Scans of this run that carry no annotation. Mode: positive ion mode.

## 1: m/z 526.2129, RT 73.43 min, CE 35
mz,intensity
507.4972,999
398.6728,925
508.4870,899
516.7003,711
400.4314,604
307.3463,452
365.0851,449
353.2721,426
410.4603,353
408.0934,331
468.4872,313
490.3105,309
449.0323,286
379.4484,286

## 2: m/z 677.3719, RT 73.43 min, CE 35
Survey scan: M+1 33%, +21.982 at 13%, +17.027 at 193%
mz,intensity
659.5379,999
601.3641,944
658.6737,677
551.1491,659
544.7800,641
643.0651,586
547.3023,578
641.2805,527
550.4483,452
465.4741,391
617.5626,390
491.9290,385
501.5171,356
543.2251,340

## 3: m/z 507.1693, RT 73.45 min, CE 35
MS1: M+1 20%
mz,intensity
263.3039,999
489.3025,521
419.1895,308
254.0275,297
255.2183,232
253.1474,214
302.9923,159
264.2592,151
385.3329,142
449.4005,140
307.2613,138
294.2166,131
461.3488,130
448.7071,124

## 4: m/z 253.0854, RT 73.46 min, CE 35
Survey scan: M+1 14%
mz,intensity
152.0062,999
153.0220,833
150.9368,802
130.0103,216
240.1350,205
237.2150,156
227.1110,144
226.0548,131
131.0203,89
199.1494,80
169.0942,78
129.0542,73
198.0954,57
104.0784,48

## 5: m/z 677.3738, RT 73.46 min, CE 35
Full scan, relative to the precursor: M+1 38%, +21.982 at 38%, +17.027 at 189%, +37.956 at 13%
mz,intensity
659.5224,999
515.3984,922
506.6093,912
658.7869,878
486.3411,814
547.1594,771
487.1775,742
618.9897,676
435.3550,620
591.3574,563
513.6732,555
643.5568,551
479.3774,534
213.1087,507

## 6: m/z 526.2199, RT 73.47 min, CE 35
mz,intensity
399.3160,999
400.1228,554
508.5131,414
466.4297,349
490.9058,272
358.2734,267
482.0240,257
491.5573,242
507.3486,241
349.2696,234
271.1611,216
478.1767,210
366.2021,203
438.1429,200

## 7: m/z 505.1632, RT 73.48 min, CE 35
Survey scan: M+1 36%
mz,intensity
489.3416,999
263.1697,976
255.2486,387
254.2422,376
449.2179,338
253.1510,324
445.3732,277
461.1974,190
433.4112,180
447.2797,178
341.2122,146
351.2950,139
295.0261,136
359.2442,135

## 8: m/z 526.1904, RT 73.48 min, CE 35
mz,intensity
508.2414,999
400.1966,945
399.3367,929
465.7380,186
480.1400,179
393.1623,179
396.3109,145
309.3788,140
484.7004,137
509.3623,126
312.1232,113
495.4649,108
467.8176,99
354.2395,93

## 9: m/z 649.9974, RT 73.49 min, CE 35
mz,intensity
398.1450,999
524.0570,329
603.8928,227
352.0342,172
271.0820,154
397.4345,148
631.7877,112
475.2445,77
632.4943,60
612.9951,45
605.2623,42
308.0921,40
621.4937,35
272.1462,35

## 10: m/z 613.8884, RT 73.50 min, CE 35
mz,intensity
595.3334,999
568.1446,882
467.3966,821
361.1208,702
553.3301,700
441.3554,566
525.2857,553
567.1947,546
479.3373,470
537.4256,453
327.0272,396
483.0857,379
409.2744,327
556.7574,324

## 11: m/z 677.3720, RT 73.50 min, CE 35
mz,intensity
658.7264,999
659.4548,983
543.1701,698
590.9504,637
515.3317,498
609.3265,408
425.0702,337
311.0323,334
412.7004,332
201.0648,312
270.9090,295
635.7860,276
645.1458,274
551.6596,268

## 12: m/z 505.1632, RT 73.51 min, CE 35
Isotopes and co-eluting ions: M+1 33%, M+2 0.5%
mz,intensity
253.2887,999
255.0699,858
254.2000,635
488.7179,356
489.4505,279
425.1993,246
419.1506,240
307.0236,240
460.9936,236
471.3376,187
399.1727,177
407.4746,170
433.3688,138
449.2844,137

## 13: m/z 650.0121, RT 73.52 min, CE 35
mz,intensity
398.0844,999
524.1320,360
603.8389,170
352.0060,135
271.0715,107
308.0840,52
621.9987,49
631.7817,42
632.7150,36
272.2552,24
616.4914,23
550.8295,23
613.3265,21
589.4037,21

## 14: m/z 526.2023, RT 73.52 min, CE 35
mz,intensity
400.1111,999
399.0506,459
466.4172,204
508.1696,203
394.3962,127
400.8779,107
407.2278,106
438.7444,99
386.9505,95
273.1448,86
507.4661,86
479.2256,77
509.2924,68
452.4808,66

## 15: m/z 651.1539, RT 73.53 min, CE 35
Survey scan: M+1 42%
mz,intensity
270.9844,999
519.1247,704
524.6910,491
524.0588,173
433.1434,53
398.0571,42
565.1969,38
475.0998,32
632.7386,30
399.0833,25

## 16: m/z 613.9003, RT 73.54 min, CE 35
mz,intensity
497.4396,999
596.1711,914
369.0461,847
493.3251,834
553.3366,788
555.3286,713
419.4222,683
539.2419,673
325.2759,529
595.2396,503
569.6934,487
353.2180,479
408.2876,449
361.1209,386

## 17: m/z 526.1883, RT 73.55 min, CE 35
mz,intensity
400.3956,999
398.4128,510
507.4636,429
412.3474,349
508.2163,167
447.4731,161
509.3777,160
459.3063,150
461.7912,140
384.2769,136
488.9228,134
466.3533,119
360.7521,113
363.2574,112

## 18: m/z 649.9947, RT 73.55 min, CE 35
mz,intensity
398.0082,999
524.1205,395
604.0323,109
351.9875,89
271.0321,73
308.1852,59
632.4166,40
603.3084,34
631.6514,26
561.3350,21

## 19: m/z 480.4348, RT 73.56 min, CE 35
mz,intensity
423.2964,999
462.3657,741
449.4202,580
463.3510,540
253.0801,389
376.1648,303
393.0064,278
253.9878,229
406.7270,206
444.9099,199
419.2559,176
439.1927,164
323.2278,160
453.2510,160

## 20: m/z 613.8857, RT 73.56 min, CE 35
mz,intensity
595.2937,999
553.4218,394
361.1454,390
554.5709,389
604.6174,384
596.0643,369
525.7145,317
384.8705,286
509.3394,268
479.3307,260
434.6970,260
493.3660,236
583.3760,222
367.1603,195

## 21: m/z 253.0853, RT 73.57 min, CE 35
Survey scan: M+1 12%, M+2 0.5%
mz,intensity
151.0236,999
238.0207,227
128.9604,103
225.1929,101
167.0824,44
197.1933,44
151.9639,30
194.1613,26
164.9696,25
168.9482,25
185.1311,24
239.0943,24

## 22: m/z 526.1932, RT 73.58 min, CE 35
mz,intensity
400.3110,999
398.4578,640
508.0766,532
509.0167,203
466.1136,199
490.3052,181
376.3067,157
334.3331,107
454.5233,93
480.5839,89
274.1485,86
347.8074,85
511.2429,80
177.9755,77

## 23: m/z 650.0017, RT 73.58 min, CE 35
mz,intensity
397.9607,999
524.1243,363
603.7883,116
352.0273,102
271.0275,49
631.6297,38
308.0346,33
401.8406,24
621.9064,22
325.9530,22
573.5641,20

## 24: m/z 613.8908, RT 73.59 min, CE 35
mz,intensity
361.1544,999
596.2014,728
595.2068,662
567.1198,528
577.5775,516
355.0571,461
553.2283,418
341.7692,341
253.2879,324
479.0453,310
555.3539,309
368.4242,306
411.1104,263
583.2471,256

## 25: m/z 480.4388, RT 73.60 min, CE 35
mz,intensity
423.2749,999
462.2567,510
253.0743,403
398.4012,293
295.0682,290
422.6729,250
418.4565,242
367.3568,223
420.1885,200
354.4229,198
320.8358,193
338.8849,170
463.0126,151
434.1831,151

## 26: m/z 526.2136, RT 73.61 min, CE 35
mz,intensity
399.4827,999
400.3742,507
508.3098,185
411.7103,180
468.3051,122
261.2380,74
396.2507,74
467.3164,51
336.2528,48
181.2302,45
310.2932,43
299.0410,42
517.2916,41
509.2182,37

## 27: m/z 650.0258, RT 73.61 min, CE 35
mz,intensity
398.0948,999
524.0731,460
352.0934,168
271.0546,92
604.0270,76
308.0885,41
631.2241,38
621.8827,33
423.2275,29
634.3239,23
561.2578,22
613.2707,21
272.2343,21
603.2005,21

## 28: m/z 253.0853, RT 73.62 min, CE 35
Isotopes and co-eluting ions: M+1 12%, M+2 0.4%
mz,intensity
151.0397,999
238.0967,251
129.0244,101
225.1580,70
197.1621,61
151.9344,57
166.9966,46
185.1478,38
102.9399,26

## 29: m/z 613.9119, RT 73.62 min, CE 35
mz,intensity
553.3889,999
595.1744,888
297.2583,819
361.0193,798
569.3584,640
567.9791,632
365.7586,556
567.0349,539
539.3209,457
416.2219,453
406.3288,434
554.3031,418
441.2428,412
343.2315,389

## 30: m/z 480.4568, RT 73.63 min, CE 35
mz,intensity
462.2974,999
463.0883,403
253.1328,373
392.2904,233
422.3766,205
277.2286,172
410.2625,145
464.1256,136
311.0899,132
379.0298,129
453.1583,115
418.6668,110
437.3959,106
393.4380,92

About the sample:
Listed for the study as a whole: Petroselinum crispum, blank sample
Acquired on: LTQ-FT (Thermo Fisher Scientific)
This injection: treatment: greenhouse grown; organism: Petroselinum crispum; cultivar: Paramount
Title: LC-MS analysis of parsley
